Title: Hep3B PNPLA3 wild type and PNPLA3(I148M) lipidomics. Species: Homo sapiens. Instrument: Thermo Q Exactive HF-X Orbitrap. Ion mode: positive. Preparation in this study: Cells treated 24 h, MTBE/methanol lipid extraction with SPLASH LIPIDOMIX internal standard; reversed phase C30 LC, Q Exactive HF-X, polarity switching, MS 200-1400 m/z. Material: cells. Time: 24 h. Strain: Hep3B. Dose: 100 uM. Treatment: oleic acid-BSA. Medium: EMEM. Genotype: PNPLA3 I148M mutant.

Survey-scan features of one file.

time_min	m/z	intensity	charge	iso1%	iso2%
19.29	1708.4241	5.5e5	-	-	-
19.30	975.7408	6.7e6	1	70	22
19.30	945.8223	3.9e6	1	49	-
19.30	991.7135	3.2e6	1	68	37
19.30	1026.8119	1.8e6	1	86	36
19.30	982.7861	1.4e6	-	-	-
19.30	383.3303	1.2e6	-	-	-
19.30	1250.1364	1.2e6	1	108	-
19.30	619.5290	1.2e6	-	-	-
19.30	625.5185	9.4e5	-	-	-
19.30	1267.1552	8.6e5	1	117	-
19.30	367.3354	8.1e5	-	-	-
19.30	902.7722	7.7e5	-	-	-
19.30	302.7933	5.7e5	-	-	-
19.32	949.7253	5.3e6	1	67	-
19.32	965.7001	2.2e6	1	59	-
19.32	939.7406	1.3e6	1	73	-
19.32	913.7251	8.2e5	-	-	-
19.32	952.7403	5.9e5	-	-	-
19.33	1433.0213	2.5e6	1	84	35
19.33	1001.7545	2.3e6	1	81	32
19.33	1024.8177	2.1e6	-	-	-
19.33	1017.7305	1.1e6	1	81	-
19.33	887.7089	7.2e5	-	-	-
19.33	861.6941	7.0e5	-	-	-
19.33	1012.8279	6.6e5	-	-	-
19.33	600.5070	6.0e5	-	-	-
19.35	1497.0498	3.6e6	1	81	52
19.35	865.6663	2.4e6	1	66	-
19.35	901.7690	1.8e6	-	-	-
19.35	866.7793	1.2e6	-	-	-
19.35	975.7985	7.0e5	-	-	-
19.36	369.3509	2.7e6	-	-	-
19.36	994.8397	2.4e6	-	-	-
19.36	886.7476	1.8e6	1	64	-
19.36	339.2891	7.9e5	-	-	-
19.36	888.7139	6.9e5	-	-	-
19.38	915.6838	6.6e6	1	72	-
19.38	950.7801	4.6e6	-	-	-
19.38	603.5341	3.3e6	-	-	-
19.38	545.4556	1.7e6	-	-	-
19.38	892.6868	1.2e6	-	-	-
19.38	535.4716	1.0e6	-	-	-
19.38	946.8355	9.7e5	-	-	-
19.38	1697.4509	9.5e5	-	-	-
19.38	512.3001	7.6e5	-	-	-
19.39	937.7774	2.9e6	1	82	-
19.39	877.7233	2.5e6	-	-	-
19.39	886.9832	2.2e6	-	-	-
19.39	1721.4599	2.1e6	1	100	82
19.39	902.6276	1.9e6	-	-	-
19.39	595.4717	1.5e6	-	-	-
19.39	903.6423	1.1e6	-	-	-
19.39	384.3253	1.1e6	-	-	-
19.39	408.3678	1.1e6	-	-	-
19.39	1777.4339	9.8e5	1	97	78
19.41	873.6936	4.6e6	1	71	-
19.41	754.6918	3.4e6	1	40	-
19.41	1747.4740	3.0e6	1	91	-
19.41	889.6678	2.0e6	1	81	-
19.41	964.9087	1.2e6	-	-	-
19.41	887.9751	1.1e6	-	-	-
19.41	639.5814	1.1e6	-	-	-
19.41	230.4390	1.0e6	-	-	-
19.41	1802.4507	9.5e5	1	177	-
19.41	785.6629	9.3e5	-	-	-
19.41	223.6844	9.2e5	-	-	-
19.41	1753.4310	8.3e5	-	-	-
19.41	546.2845	6.9e5	-	-	-
19.41	507.4404	6.9e5	-	-	-
19.42	549.4873	5.6e6	1	53	-
19.42	621.4876	3.7e6	1	32	-
19.42	921.6861	2.9e6	-	-	-
19.42	985.8791	2.7e6	-	-	-
19.42	1771.4765	2.7e6	1	136	-
19.42	523.4716	2.4e6	-	-	-
19.42	904.7468	2.2e6	-	-	-
19.42	230.1947	1.7e6	-	-	-
19.42	623.5019	1.7e6	1	32	-
19.42	912.7676	1.6e6	-	-	-
19.42	993.8302	1.4e6	-	-	-
19.42	966.8108	1.3e6	-	-	-
19.42	681.5956	9.3e5	-	-	-
19.42	468.3890	8.4e5	-	-	-
19.42	1709.4621	8.3e5	1	91	-
19.44	1823.5059	7.4e6	1	118	75
19.44	1797.4893	4.7e6	1	118	86
19.44	649.5187	3.9e6	1	44	-
19.44	928.9873	3.8e6	-	-	-
19.44	962.8152	3.6e6	1	68	-
19.44	912.6609	3.4e6	-	-	-
19.44	1459.0352	3.2e6	1	100	48
19.44	921.8597	3.2e6	-	-	-
19.44	214.3795	2.7e6	-	-	-
19.44	913.6488	2.2e6	-	-	-
19.44	230.1879	1.8e6	-	-	-
19.44	1828.4662	1.6e6	1	98	83
19.44	878.7302	1.5e6	-	-	-
19.44	921.2580	1.3e6	-	-	-
19.44	230.4452	1.1e6	-	-	-
19.44	701.6542	9.9e5	-	-	-
19.44	716.5525	9.0e5	-	-	-
19.44	452.3940	8.8e5	-	-	-
19.44	686.6570	7.4e5	-	-	-
19.45	930.0089	1.8e6	-	-	-
19.45	1749.4830	1.8e6	-	-	-
19.45	302.7943	7.9e5	-	-	-
19.45	217.1044	7.2e5	-	-	-
19.45	234.0969	6.6e5	-	-	-
19.47	822.7551	5.6e6	1	61	21
19.47	1849.5245	1.5e6	1	162	93
19.48	1022.8158	6.9e6	1	78	37
19.48	796.7381	6.6e6	1	62	18
19.48	1002.8099	3.5e6	1	69	-
19.48	958.7852	2.9e6	1	62	-
19.48	963.9055	1.8e6	-	-	-
19.48	813.6846	1.4e6	-	-	-
19.48	1548.3870	1.2e6	1	97	-
19.49	967.7135	4.7e6	1	74	36
19.49	1565.4110	2.6e6	1	98	74
19.49	992.8260	1.7e6	-	-	-
19.49	887.7081	1.5e6	1	60	-
19.49	988.8287	1.4e6	-	-	-
19.49	1485.0522	1.4e6	-	-	-
19.49	1876.5389	1.0e6	-	-	-
19.49	732.5496	8.9e5	-	-	-
19.49	931.9155	8.1e5	-	-	-
19.49	743.6767	7.8e5	-	-	-
19.49	987.8106	6.8e5	-	-	-
19.49	236.6921	6.6e5	-	-	-
19.49	211.1326	6.4e5	-	-	-
19.51	856.7386	4.2e6	-	-	-
19.51	837.6927	2.9e6	1	62	-
19.51	888.7637	2.4e6	1	55	-
19.51	370.3545	6.4e5	-	-	-
19.53	968.9146	2.5e6	1	64	-
19.53	863.7097	1.8e6	1	50	-
19.53	993.7281	1.2e6	-	-	-
19.53	913.7253	1.1e6	-	-	-
19.53	853.6663	8.3e5	-	-	-
19.54	977.7542	3.6e6	1	61	24
19.54	1430.0098	2.8e6	-	-	-
19.54	811.6774	1.8e6	1	49	-
19.54	951.8830	1.8e6	1	64	-
19.54	883.8130	1.4e6	-	-	-
19.54	1010.8175	1.3e6	1	78	-
19.54	419.3151	1.2e6	-	-	-
19.54	338.3414	9.4e5	-	-	-
19.54	1395.0072	9.4e5	-	-	-
19.54	843.7303	6.7e5	-	-	-
19.54	971.8410	6.5e5	-	-	-
19.56	1421.0198	5.2e6	1	88	40
19.56	383.3303	3.6e6	-	-	-
19.56	984.8018	2.5e6	1	77	42
19.56	969.8349	1.8e6	-	-	-
19.56	1026.8345	8.9e5	-	-	-
19.56	563.5024	8.7e5	-	-	-
19.56	1403.9937	8.2e5	1	109	-
19.56	747.6640	6.2e5	-	-	-
19.57	1451.9915	1.3e6	1	88	-
19.57	864.7622	1.1e6	-	-	-
19.57	1267.1576	1.0e6	-	-	-
19.57	290.2686	9.3e5	-	-	-
19.57	1480.0182	9.0e5	-	-	-
19.57	512.3005	7.7e5	-	-	-
19.58	891.6830	6.3e6	1	51	26
19.58	703.6255	6.0e6	-	-	-
19.58	926.7814	5.8e6	1	66	21
19.58	683.6080	5.0e6	-	-	-
19.58	571.4717	3.4e6	1	56	-
19.58	912.8002	2.1e6	1	85	-
19.58	878.3120	1.8e6	-	-	-
19.58	1729.4337	1.2e6	-	-	-
19.58	1754.4452	1.2e6	1	170	-
19.58	504.0408	8.8e5	-	-	-
19.58	1478.0011	8.4e5	-	-	-
19.60	917.6981	7.2e6	1	58	20
19.60	1749.4906	6.3e6	1	111	-
19.60	1723.4749	3.9e6	1	103	-
19.60	1456.0247	3.1e6	1	104	40
19.60	1431.0112	2.6e6	-	-	-
19.60	938.8143	2.2e6	1	61	-
19.60	863.2917	1.8e6	-	-	-
19.60	879.3274	1.3e6	-	-	-
19.60	584.4729	1.2e6	-	-	-
19.60	679.6339	8.4e5	-	-	-
19.61	952.7948	6.9e6	1	68	-
19.61	1775.5054	5.7e6	1	116	85
19.61	625.5187	3.2e6	1	41	-
19.61	879.7417	3.0e6	1	46	-
19.61	888.9718	2.8e6	-	-	-
19.61	904.6695	2.7e6	-	-	-
19.61	870.6742	2.0e6	-	-	-
19.61	905.6859	1.9e6	-	-	-
19.61	889.9625	1.8e6	-	-	-
19.61	1479.0120	1.6e6	-	-	-
19.61	1697.4594	1.4e6	1	107	-
19.61	897.2838	1.3e6	-	-	-
19.61	224.1880	1.2e6	-	-	-
19.61	217.6901	9.3e5	-	-	-
